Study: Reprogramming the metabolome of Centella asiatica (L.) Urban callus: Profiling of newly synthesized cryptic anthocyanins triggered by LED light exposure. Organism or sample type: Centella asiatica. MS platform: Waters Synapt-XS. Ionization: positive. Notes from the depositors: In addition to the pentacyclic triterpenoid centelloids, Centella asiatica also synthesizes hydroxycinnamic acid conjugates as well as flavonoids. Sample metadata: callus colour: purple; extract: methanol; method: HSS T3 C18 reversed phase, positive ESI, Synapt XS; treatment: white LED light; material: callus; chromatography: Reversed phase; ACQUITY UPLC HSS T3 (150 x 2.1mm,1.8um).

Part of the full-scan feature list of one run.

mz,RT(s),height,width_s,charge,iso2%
283.289,944,3.4e2,4,-,-
231.145,944,2.8e2,5,-,-
209.122,945,2.4e2,5,-,-
179.082,945,2.4e2,6,-,-
704.581,945,3.9e2,3,-,-
281.271,946,3.2e2,2,-,-
687.545,946,3.1e2,4,-,-
297.266,946,2.9e2,4,-,-
280.119,946,4.4e2,2,-,-
167.110,946,2.1e2,2,-,-
687.560,946,4.5e2,4,-,-
577.566,947,4.0e2,6,-,-
341.299,947,3.5e2,3,-,-
601.558,947,2.2e2,4,-,-
710.527,947,2.2e2,2,-,-
473.388,947,6.4e2,4,-,-
385.328,947,5.3e2,1,-,-
231.142,947,2.4e2,3,-,-
355.318,947,2.2e2,3,-,-
600.522,948,5.5e2,4,1,16
209.123,948,2.2e2,3,-,-
704.592,948,4.2e2,7,1,-
688.574,948,3.4e2,4,-,-
283.205,948,2.1e2,3,-,-
513.466,948,4.2e2,4,-,-
336.355,948,4.0e2,1,-,-
281.274,948,3.9e2,7,-,-
228.251,948,3.6e2,4,-,-
561.448,948,2.8e2,3,1,-
539.463,948,2.5e2,5,1,-
269.283,948,2.0e2,1,-,-
517.420,949,3.5e2,4,-,-
601.574,949,3.1e2,13,-,-
380.373,949,5.2e2,5,-,-
280.291,949,4.9e2,3,-,-
452.416,949,2.7e2,3,-,-
408.387,949,2.0e2,3,-,-
495.435,949,3.6e2,4,-,-
430.356,949,2.7e2,2,-,-
385.327,949,5.5e2,2,-,-
297.270,949,2.4e2,4,-,-
167.114,949,2.2e2,3,-,-
363.342,950,6.1e2,4,1,-
239.172,950,3.6e2,5,-,-
1084.728,950,2.3e2,3,-,-
1085.793,950,2.2e2,2,1,-
451.404,950,4.9e2,5,-,-
600.513,950,3.0e2,3,-,-
1085.748,950,2.1e2,3,1,-
230.163,950,2.5e2,2,-,-
452.427,950,2.2e2,2,-,-
1040.735,950,4.8e2,3,1,28
704.575,950,3.8e2,2,-,-
283.199,950,3.1e2,1,-,-
199.193,951,5.7e2,4,-,-
1040.697,951,4.2e2,3,-,-
337.303,951,2.4e2,4,-,-
954.666,951,2.0e2,1,-,-
577.558,951,3.6e2,3,-,-
355.320,952,2.4e2,5,-,-
344.350,952,2.2e2,2,-,-
688.561,952,2.9e2,2,-,-
953.675,952,6.4e2,3,-,-
388.378,952,3.0e2,1,1,-
957.605,952,2.2e2,3,1,-
954.714,952,2.2e2,2,-,-
910.665,952,2.0e2,3,-,-
603.591,952,2.2e2,10,-,-
936.652,953,2.3e2,2,-,-
935.662,953,2.1e2,2,-,-
279.256,953,3.8e2,3,-,-
601.580,953,2.5e2,4,-,-
935.642,953,2.1e2,4,-,-
600.523,953,3.6e2,5,-,-
891.607,953,2.9e2,3,1,24
913.593,953,2.3e2,3,-,-
556.491,954,6.8e2,2,-,-
687.564,954,4.4e2,9,-,-
336.344,954,3.3e2,2,-,-
429.349,954,3.1e2,2,-,-
847.575,954,2.7e2,4,-,-
910.650,954,2.6e2,2,1,-
539.453,954,2.3e2,2,-,-
336.335,954,3.2e2,3,-,-
476.430,954,2.7e2,3,-,-
520.470,954,2.5e2,2,-,-
513.475,954,2.4e2,2,-,-
473.380,954,2.0e2,2,-,-
380.373,954,5.6e2,3,-,-
821.565,954,4.0e2,3,-,-
777.558,954,2.8e2,3,-,-
476.436,954,2.6e2,2,-,-
473.393,954,2.5e2,1,-,-
425.400,954,2.4e2,1,-,-
759.506,954,2.1e2,3,-,-
407.374,954,6.5e2,3,-,-
380.369,954,4.3e2,3,1,19
451.407,954,4.2e2,3,1,-
385.329,954,3.9e2,2,-,-
432.409,954,3.5e2,2,-,-
495.432,954,3.0e2,2,-,-
341.306,954,2.4e2,2,-,-
429.358,955,3.9e2,4,1,-
469.437,955,2.5e2,1,-,-
425.409,955,2.0e2,2,-,-
577.568,955,3.8e2,9,-,-
688.566,955,2.3e2,3,-,-
776.550,955,5.8e2,3,-,-
279.259,955,2.1e2,2,-,-
732.515,956,3.9e2,3,-,-
704.574,956,3.2e2,3,-,-
803.549,956,2.8e2,4,1,-
230.161,956,3.4e2,9,-,-
733.523,956,2.4e2,3,-,-
688.487,957,3.1e2,2,-,-
281.272,957,3.7e2,5,-,-
355.318,957,2.6e2,6,-,-
644.455,957,2.3e2,3,-,-
688.472,957,2.3e2,3,-,-
195.139,957,2.2e2,3,-,-
486.295,957,2.0e2,3,-,-
281.275,957,4.2e2,8,-,-
363.204,957,4.2e2,2,-,-
293.102,957,2.6e2,3,-,-
512.458,957,2.3e2,3,-,-
340.352,958,2.1e2,2,-,-
352.358,958,2.1e2,2,-,-
283.289,958,4.5e2,7,-,-
340.343,958,2.9e2,1,-,-
297.267,959,2.5e2,12,-,-
209.124,959,3.8e2,7,-,-
687.545,959,3.0e2,2,-,-
256.283,959,2.3e2,3,-,-
309.270,959,2.8e2,2,-,-
556.486,959,2.0e2,4,-,-
199.198,959,4.7e2,13,-,-
468.423,959,2.4e2,2,-,-
297.274,959,3.0e2,1,-,-
200.186,959,2.3e2,2,-,-
198.169,960,2.3e2,2,-,-
354.321,960,6.3e2,3,-,-
170.112,960,6.5e2,18,-,-
231.146,960,3.0e2,8,-,-
244.142,960,2.5e2,5,-,-
179.080,960,2.0e2,10,-,-
577.566,961,3.1e2,3,-,-
174.144,961,5.5e2,26,-,-
354.317,961,5.0e2,3,-,-
158.168,961,4.6e2,14,-,-
244.138,961,2.9e2,1,-,-
207.144,962,5.0e2,12,-,-
370.363,962,4.2e2,2,1,-
158.108,962,2.3e2,3,-,-
414.393,963,2.4e2,2,-,-
158.111,963,2.9e2,16,-,-
281.271,964,2.5e2,2,-,-
259.193,964,2.4e2,1,-,-
200.185,964,2.5e2,2,-,-
297.313,966,4.1e2,2,-,-
256.286,966,5.7e2,2,-,-
526.479,966,4.0e2,4,1,-
438.426,967,3.6e2,2,-,-
570.525,967,2.2e2,2,-,-
570.509,968,2.8e2,4,1,-
438.413,968,2.7e2,3,-,-
482.451,969,4.9e2,4,-,-
279.121,972,4.2e2,2,-,-
270.303,977,3.6e2,2,-,-
282.249,979,2.2e2,2,-,-
279.117,989,2.4e2,3,-,-
279.122,995,2.0e2,3,-,-
279.117,1005,3.1e2,2,-,-
279.121,1008,2.7e2,3,-,-
279.116,1013,2.0e2,5,-,-
279.119,1019,2.4e2,3,-,-
279.119,1028,3.7e2,3,-,-
229.160,1079,4.4e2,5,-,-
498.947,1079,6.9e2,1,-,-
144.996,1079,5.1e2,1,-,-
379.956,1079,2.9e2,1,-,-
124.097,1079,6.6e2,1,-,-
471.288,1079,5.5e2,1,-,-
263.115,1079,4.9e2,1,-,-
268.002,1079,4.5e2,1,-,-
429.272,1079,3.5e2,1,-,-
354.247,1079,3.4e2,1,-,-
213.134,1079,2.7e2,1,-,-
313.219,1079,2.5e2,2,-,-
229.166,1079,2.1e2,2,-,-
284.188,1079,2.0e2,1,-,-
189.131,1079,5.4e2,1,-,-
218.160,1079,4.9e2,1,-,-
182.157,1079,3.7e2,1,-,-
329.249,1079,3.4e2,1,-,-
146.994,1079,3.3e2,1,-,-
272.178,1079,2.7e2,1,-,-
710.557,1079,2.7e2,1,-,-
709.534,1080,5.5e2,2,-,-
473.212,1080,2.5e2,1,-,-
704.598,1080,3.3e2,2,-,-
305.189,1080,2.0e2,2,-,-
217.125,1080,4.4e2,2,-,-
209.125,1080,2.6e2,2,-,-
125.997,1080,4.8e2,1,-,-
225.049,1080,4.4e2,2,-,-
260.035,1080,3.8e2,2,-,-
424.806,1080,3.1e2,1,-,-
140.000,1080,3.0e2,1,-,-
306.009,1080,2.6e2,3,-,-
223.035,1081,4.4e2,2,-,-
219.002,1081,4.2e2,2,-,-
207.036,1081,4.1e2,2,-,-
181.031,1081,2.9e2,1,-,-
205.037,1081,2.3e2,1,-,-
166.000,1081,2.0e2,3,-,-
201.992,1081,3.5e2,2,-,-
190.998,1081,2.9e2,2,-,-
223.947,1081,2.6e2,3,-,-
214.004,1081,2.8e2,2,-,-
216.003,1082,2.5e2,3,-,-
199.047,1082,2.6e2,5,-,-
264.979,1082,4.4e2,5,-,-
219.005,1083,2.6e2,3,-,-
171.163,1084,2.9e2,3,-,-
229.158,1084,3.2e2,3,-,-
187.141,1085,2.9e2,2,-,-
354.314,1085,4.3e2,2,-,-
224.010,1086,2.9e2,5,-,-
199.197,1086,2.3e2,5,-,-
174.147,1086,2.0e2,3,-,-
354.317,1087,3.1e2,2,-,-
174.143,1087,2.9e2,14,-,-
496.906,1087,3.0e2,4,-,-
359.276,1087,2.2e2,7,-,-
187.144,1087,3.3e2,16,-,-
322.990,1088,2.2e2,1,-,-
375.911,1088,2.2e2,1,-,-
281.957,1088,5.2e2,2,-,-
257.956,1088,5.0e2,2,-,-
360.933,1088,2.1e2,2,-,-
416.936,1088,3.1e2,2,-,-
171.165,1090,5.3e2,16,-,-
354.324,1090,2.3e2,2,-,-
199.047,1091,2.0e2,3,-,-
199.199,1092,2.1e2,15,-,-
158.111,1092,2.2e2,5,-,-
229.161,1093,2.2e2,6,-,-
223.948,1094,2.1e2,2,-,-
191.007,1094,2.6e2,4,-,-
199.047,1094,2.3e2,18,-,-
264.980,1095,3.6e2,6,-,-
199.050,1096,2.1e2,2,-,-
171.167,1097,3.2e2,2,-,-
187.144,1097,3.0e2,5,-,-
223.948,1097,2.4e2,4,-,-
280.119,1098,4.0e2,4,-,-
354.317,1100,3.1e2,10,-,-
280.121,1100,3.2e2,8,-,-
354.318,1101,4.1e2,7,-,-
191.010,1101,5.6e2,18,-,-
163.012,1102,2.8e2,9,-,-
264.978,1103,2.4e2,3,-,-
187.144,1104,2.8e2,5,-,-
223.947,1105,2.7e2,5,-,-
171.164,1107,3.6e2,11,-,-
280.124,1107,3.1e2,3,-,-
187.142,1107,3.1e2,9,-,-
158.017,1109,3.8e2,29,-,-
354.316,1111,2.3e2,4,-,-
183.003,1113,2.2e2,5,-,-
223.947,1114,2.3e2,2,-,-
280.118,1115,2.6e2,1,-,-
171.164,1116,3.3e2,17,-,-
224.143,1118,2.4e2,4,-,-
191.008,1118,2.7e2,2,-,-
280.120,1119,3.1e2,9,-,-
191.015,1122,2.8e2,2,-,-
280.124,1123,2.2e2,1,-,-
158.018,1125,2.5e2,5,-,-
280.125,1126,3.0e2,1,-,-
186.977,1131,2.4e2,2,-,-
224.148,1131,2.4e2,3,-,-
187.144,1131,2.4e2,11,-,-
186.974,1132,2.0e2,4,-,-
171.166,1133,2.8e2,6,-,-
280.125,1135,2.3e2,2,-,-
158.015,1136,2.3e2,1,-,-
224.147,1136,2.7e2,5,-,-
187.143,1136,2.2e2,7,-,-
191.008,1137,2.0e2,2,-,-
200.008,1137,3.6e2,4,-,-
185.003,1138,2.1e2,10,-,-
224.146,1139,2.1e2,2,-,-
280.123,1142,2.4e2,9,-,-
280.120,1146,2.4e2,1,-,-
185.003,1146,2.1e2,2,-,-
187.146,1146,2.1e2,4,-,-
187.140,1149,2.5e2,2,-,-
183.003,1149,2.2e2,2,-,-
224.147,1155,3.0e2,23,-,-
279.183,1155,2.0e2,5,-,-
187.144,1156,2.2e2,14,-,-
200.004,1157,3.2e2,3,-,-
280.120,1159,2.7e2,6,-,-
280.123,1161,2.9e2,2,-,-
200.002,1161,2.1e2,1,-,-
224.151,1164,2.5e2,6,-,-
200.007,1167,3.2e2,14,-,-
224.148,1168,4.1e2,10,-,-
280.121,1169,3.6e2,6,-,-
280.121,1176,3.6e2,19,-,-
224.148,1176,3.6e2,10,-,-
171.163,1185,3.0e2,10,-,-
186.969,1186,2.2e2,2,-,-
280.121,1188,2.5e2,3,-,-
187.146,1188,2.2e2,1,-,-
187.142,1190,2.0e2,3,-,-
200.007,1191,3.1e2,15,-,-
200.004,1193,2.4e2,1,-,-
280.122,1194,3.4e2,7,-,-
187.144,1194,2.1e2,6,-,-
194.137,1195,2.7e2,3,-,-
